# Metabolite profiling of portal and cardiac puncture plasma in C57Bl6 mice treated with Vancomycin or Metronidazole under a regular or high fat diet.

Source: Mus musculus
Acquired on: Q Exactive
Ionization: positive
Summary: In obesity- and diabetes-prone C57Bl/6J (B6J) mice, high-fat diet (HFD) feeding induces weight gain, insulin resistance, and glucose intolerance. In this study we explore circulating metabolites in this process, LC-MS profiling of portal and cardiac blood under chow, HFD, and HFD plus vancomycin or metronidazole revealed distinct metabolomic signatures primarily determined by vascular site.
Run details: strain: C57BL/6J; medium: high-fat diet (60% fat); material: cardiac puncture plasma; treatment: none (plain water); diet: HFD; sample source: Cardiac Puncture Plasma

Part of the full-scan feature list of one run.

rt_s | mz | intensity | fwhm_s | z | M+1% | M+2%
119 | 269.184 | 3.4e5 | 5 | - | - | -
119 | 262.178 | 3.1e5 | 5 | 1 | 25 | -
119 | 113.034 | 2.4e5 | 4 | - | - | -
119 | 74.096 | 1.3e6 | 2 | - | - | -
119 | 256.174 | 5.2e5 | 23 | - | - | -
119 | 140.999 | 4.6e5 | 5 | - | - | -
119 | 200.042 | 1.8e5 | 4 | - | - | -
119 | 286.210 | 4.7e5 | 5 | - | - | -
119 | 206.065 | 3.5e5 | 4 | - | - | -
119 | 145.060 | 3.5e5 | 5 | - | - | -
119 | 105.090 | 2.7e5 | 5 | - | - | -
119 | 244.062 | 1.0e6 | 5 | 1 | 14 | -
119 | 189.063 | 3.0e5 | 5 | - | - | -
120 | 274.076 | 1.9e6 | 10 | 1 | 10 | -
120 | 189.069 | 1.9e6 | 5 | 1 | 10 | -
120 | 239.147 | 1.5e6 | 16 | - | - | -
120 | 250.054 | 2.7e5 | 5 | - | - | -
120 | 133.085 | 2.1e5 | 15 | - | - | -
120 | 174.050 | 5.6e5 | 11 | - | - | -
120 | 196.125 | 3.0e5 | 18 | - | - | -
120 | 713.060 | 1.4e6 | 9 | 1 | 10 | 88
120 | 338.047 | 1.3e6 | 10 | - | - | -
120 | 711.063 | 1.3e6 | 7 | 1 | 9 | -
120 | 340.044 | 1.0e6 | 10 | - | - | -
120 | 444.053 | 8.2e5 | 10 | - | - | -
120 | 446.050 | 7.8e5 | 9 | - | - | -
120 | 336.050 | 6.6e5 | 7 | - | - | -
120 | 709.066 | 6.5e5 | 9 | 1 | 11 | -
120 | 717.054 | 6.3e5 | 9 | - | - | -
120 | 499.054 | 5.8e5 | 8 | - | - | -
120 | 497.057 | 5.1e5 | 8 | - | - | -
120 | 285.045 | 4.6e5 | 8 | - | - | -
120 | 179.039 | 4.3e5 | 8 | - | - | -
120 | 393.047 | 3.4e5 | 8 | - | - | -
120 | 287.042 | 3.3e5 | 8 | - | - | -
120 | 283.048 | 3.2e5 | 8 | - | - | -
120 | 719.051 | 2.6e5 | 9 | - | - | -
120 | 503.048 | 2.5e5 | 6 | - | - | -
120 | 707.069 | 1.7e5 | 8 | - | - | -
121 | 501.051 | 4.5e5 | 10 | - | - | -
121 | 442.056 | 2.9e5 | 9 | - | - | -
121 | 391.050 | 2.8e5 | 10 | - | - | -
121 | 177.042 | 3.7e5 | 10 | - | - | -
121 | 448.048 | 5.0e5 | 11 | - | - | -
121 | 450.044 | 2.1e5 | 8 | - | - | -
122 | 342.041 | 4.3e5 | 10 | - | - | -
122 | 395.045 | 1.7e5 | 5 | - | - | -
123 | 74.096 | 2.4e6 | 4 | - | - | -
123 | 350.251 | 1.9e5 | 15 | 1 | 25 | -
123 | 102.127 | 4.4e5 | 9 | - | - | -
123 | 232.153 | 1.1e6 | 7 | 1 | 13 | -
123 | 460.266 | 3.0e5 | 12 | 1 | 35 | -
123 | 184.985 | 2.9e5 | 11 | - | - | -
123 | 318.225 | 1.8e5 | 11 | - | - | -
123 | 130.060 | 5.0e5 | 19 | - | - | -
123 | 276.128 | 2.3e5 | 8 | - | - | -
124 | 369.349 | 1.4e6 | 17 | - | - | -
125 | 123.080 | 1.4e6 | 5 | - | - | -
125 | 370.352 | 4.0e5 | 17 | - | - | -
125 | 240.179 | 1.7e5 | 12 | - | - | -
126 | 85.039 | 2.5e5 | 18 | - | - | -
129 | 86.096 | 2.7e5 | 10 | - | - | -
130 | 74.096 | 1.1e6 | 3 | - | - | -
132 | 624.441 | 2.0e5 | 6 | 1 | 37 | -
133 | 225.998 | 1.0e6 | 6 | - | - | -
133 | 269.173 | 3.3e5 | 10 | 1 | 20 | -
134 | 198.075 | 2.3e5 | 8 | - | - | -
134 | 289.162 | 3.3e5 | 8 | 1 | 25 | -
135 | 271.152 | 1.5e6 | 6 | 1 | 17 | -
135 | 306.188 | 1.7e5 | 11 | - | - | -
135 | 333.188 | 2.5e5 | 6 | - | - | -
136 | 253.141 | 2.8e5 | 9 | - | - | -
136 | 371.121 | 3.5e5 | 5 | - | - | -
136 | 112.075 | 2.1e5 | 10 | - | - | -
137 | 336.235 | 9.1e5 | 5 | - | - | -
137 | 373.127 | 1.8e5 | 6 | - | - | -
137 | 313.159 | 1.3e6 | 4 | 1 | 13 | -
137 | 372.124 | 1.1e6 | 7 | - | - | -
137 | 337.239 | 1.9e5 | 4 | - | - | -
137 | 158.153 | 1.8e5 | 8 | - | - | -
138 | 203.090 | 1.4e6 | 8 | - | - | -
138 | 380.334 | 4.3e5 | 2 | - | - | -
138 | 299.144 | 2.7e5 | 3 | - | - | -
138 | 173.080 | 1.2e6 | 2 | 1 | 10 | -
138 | 234.132 | 7.6e5 | 3 | 1 | 11 | -
138 | 137.059 | 7.3e5 | 2 | - | - | -
138 | 150.090 | 5.0e5 | 2 | - | - | -
138 | 163.074 | 2.1e5 | 5 | - | - | -
139 | 123.080 | 2.6e6 | 3 | 1 | 8 | -
139 | 241.142 | 2.5e6 | 3 | 1 | 12 | -
139 | 243.121 | 2.4e6 | 3 | 1 | 14 | -
139 | 315.131 | 1.4e6 | 2 | 1 | 20 | -
139 | 141.090 | 1.1e6 | 5 | - | - | -
139 | 277.162 | 1.0e6 | 2 | 1 | 17 | -
139 | 256.225 | 8.9e5 | 2 | 1 | 18 | -
139 | 188.099 | 7.9e5 | 3 | - | - | -
139 | 155.069 | 7.8e5 | 3 | 1 | 9 | -
139 | 159.064 | 5.8e5 | 3 | - | - | -
139 | 172.169 | 3.9e5 | 2 | - | - | -
139 | 205.106 | 3.6e5 | 3 | - | - | -
139 | 278.158 | 3.0e5 | 3 | - | - | -
139 | 141.054 | 2.7e5 | 2 | - | - | -
139 | 489.206 | 2.6e5 | 3 | - | - | -
139 | 181.085 | 2.5e5 | 3 | - | - | -
139 | 373.137 | 2.3e5 | 2 | - | - | -
139 | 195.075 | 2.3e5 | 8 | - | - | -
139 | 149.059 | 2.2e5 | 5 | - | - | -
139 | 458.344 | 1.7e5 | 2 | - | - | -
139 | 211.168 | 1.7e6 | 2 | 1 | 15 | -
139 | 193.158 | 1.4e6 | 2 | 1 | 13 | -
139 | 173.116 | 1.2e6 | 3 | 1 | 13 | -
139 | 273.251 | 1.0e6 | 2 | 1 | 21 | -
139 | 155.106 | 9.0e5 | 2 | 1 | 11 | -
139 | 225.111 | 7.3e5 | 3 | 1 | 15 | -
139 | 144.981 | 6.8e5 | 1 | - | - | -
139 | 261.131 | 4.8e5 | 3 | 1 | 21 | -
139 | 95.085 | 4.4e5 | 3 | - | - | -
139 | 137.095 | 4.1e5 | 3 | - | - | -
139 | 146.979 | 3.6e5 | 1 | - | - | -
139 | 87.080 | 3.3e5 | 3 | - | - | -
139 | 167.106 | 3.2e5 | 6 | - | - | -
139 | 258.204 | 3.0e5 | 2 | - | - | -
139 | 152.070 | 2.8e5 | 3 | - | - | -
139 | 250.176 | 2.8e5 | 2 | - | - | -
139 | 127.074 | 2.4e5 | 3 | - | - | -
139 | 391.147 | 2.4e5 | 3 | - | - | -
139 | 386.140 | 1.9e5 | 2 | - | - | -
139 | 164.106 | 1.8e5 | 2 | - | - | -
139 | 254.209 | 1.7e5 | 2 | - | - | -
139 | 175.147 | 7.4e5 | 2 | - | - | -
139 | 197.152 | 6.2e5 | 2 | - | - | -
139 | 211.131 | 4.1e5 | 3 | - | - | -
139 | 179.142 | 4.0e5 | 2 | - | - | -
139 | 377.168 | 3.8e5 | 3 | 1 | 32 | -
139 | 540.231 | 3.7e5 | 2 | 1 | 36 | -
139 | 645.287 | 3.4e5 | 2 | 1 | 44 | -
139 | 190.143 | 3.3e5 | 2 | - | - | -
139 | 300.287 | 3.2e5 | 2 | - | - | -
139 | 265.080 | 2.8e5 | 1 | - | - | -
139 | 81.069 | 2.5e5 | 3 | - | - | -
139 | 154.085 | 2.5e5 | 2 | - | - | -
139 | 119.085 | 2.4e5 | 2 | - | - | -
139 | 185.029 | 2.2e5 | 2 | - | - | -
139 | 328.318 | 2.2e5 | 2 | - | - | -
139 | 326.302 | 1.8e5 | 2 | - | - | -
139 | 285.128 | 1.3e6 | 3 | 1 | 12 | -
139 | 153.090 | 1.1e6 | 2 | 1 | 11 | -
139 | 559.170 | 1.0e6 | 2 | 1 | 27 | -
139 | 248.147 | 9.6e5 | 6 | 1 | 12 | -
139 | 363.217 | 7.4e5 | 12 | 1 | 26 | -
139 | 166.085 | 7.4e5 | 2 | - | - | -
139 | 131.106 | 4.3e5 | 3 | - | - | -
139 | 105.090 | 3.8e5 | 3 | - | - | -
139 | 345.141 | 3.8e5 | 2 | - | - | -
139 | 346.145 | 3.0e5 | 2 | - | - | -
139 | 73.064 | 2.6e5 | 2 | - | - | -
139 | 466.407 | 2.5e5 | 2 | - | - | -
139 | 191.126 | 2.5e5 | 3 | - | - | -
139 | 358.109 | 2.2e5 | 2 | - | - | -
139 | 303.178 | 2.2e5 | 2 | - | - | -
139 | 109.100 | 2.0e5 | 2 | - | - | -
139 | 312.251 | 2.0e5 | 2 | - | - | -
139 | 161.131 | 1.8e5 | 2 | - | - | -
139 | 116.106 | 1.7e5 | 2 | - | - | -
139 | 240.194 | 1.6e5 | 2 | - | - | -
140 | 246.057 | 9.5e5 | 2 | 1 | 11 | -
140 | 334.145 | 6.2e5 | 6 | 1 | 17 | -
140 | 224.184 | 6.1e5 | 3 | - | - | -
140 | 438.376 | 5.2e5 | 3 | 1 | 28 | -
140 | 452.391 | 4.7e5 | 3 | 1 | 32 | -
140 | 209.116 | 3.1e5 | 4 | - | - | -
140 | 217.161 | 3.1e5 | 4 | - | - | -
140 | 289.246 | 1.8e5 | 2 | - | - | -
140 | 331.126 | 1.7e5 | 2 | - | - | -
140 | 159.101 | 1.7e5 | 6 | - | - | -
140 | 253.103 | 1.6e5 | 2 | - | - | -
140 | 195.100 | 1.2e6 | 6 | 1 | 15 | -
140 | 253.052 | 1.1e6 | 3 | - | - | -
140 | 177.090 | 1.1e6 | 4 | 1 | 12 | -
140 | 189.063 | 3.9e5 | 4 | - | - | -
140 | 182.018 | 3.5e5 | 4 | - | - | -
140 | 224.090 | 1.8e5 | 3 | - | - | -
140 | 232.068 | 9.8e5 | 4 | - | - | -
140 | 212.163 | 7.5e5 | 3 | 1 | 17 | -
140 | 308.204 | 7.3e5 | 5 | 1 | 17 | -
140 | 200.163 | 6.2e5 | 3 | - | - | -
140 | 145.060 | 3.6e5 | 4 | - | - | -
140 | 218.152 | 2.3e5 | 2 | - | - | -
140 | 149.095 | 2.0e5 | 5 | - | - | -
140 | 272.256 | 1.9e5 | 2 | - | - | -
140 | 114.028 | 1.9e5 | 2 | - | - | -
140 | 200.042 | 1.7e5 | 4 | - | - | -
140 | 425.363 | 1.7e5 | 4 | - | - | -
141 | 230.173 | 6.7e5 | 3 | 1 | 18 | -
141 | 370.058 | 6.1e5 | 3 | 1 | 14 | -
141 | 424.360 | 6.3e5 | 4 | - | - | -
141 | 369.349 | 9.0e5 | 12 | 1 | 33 | -
141 | 249.031 | 4.7e5 | 2 | 1 | 14 | -
141 | 244.225 | 4.2e5 | 2 | - | - | -
141 | 186.148 | 3.9e5 | 5 | - | - | -
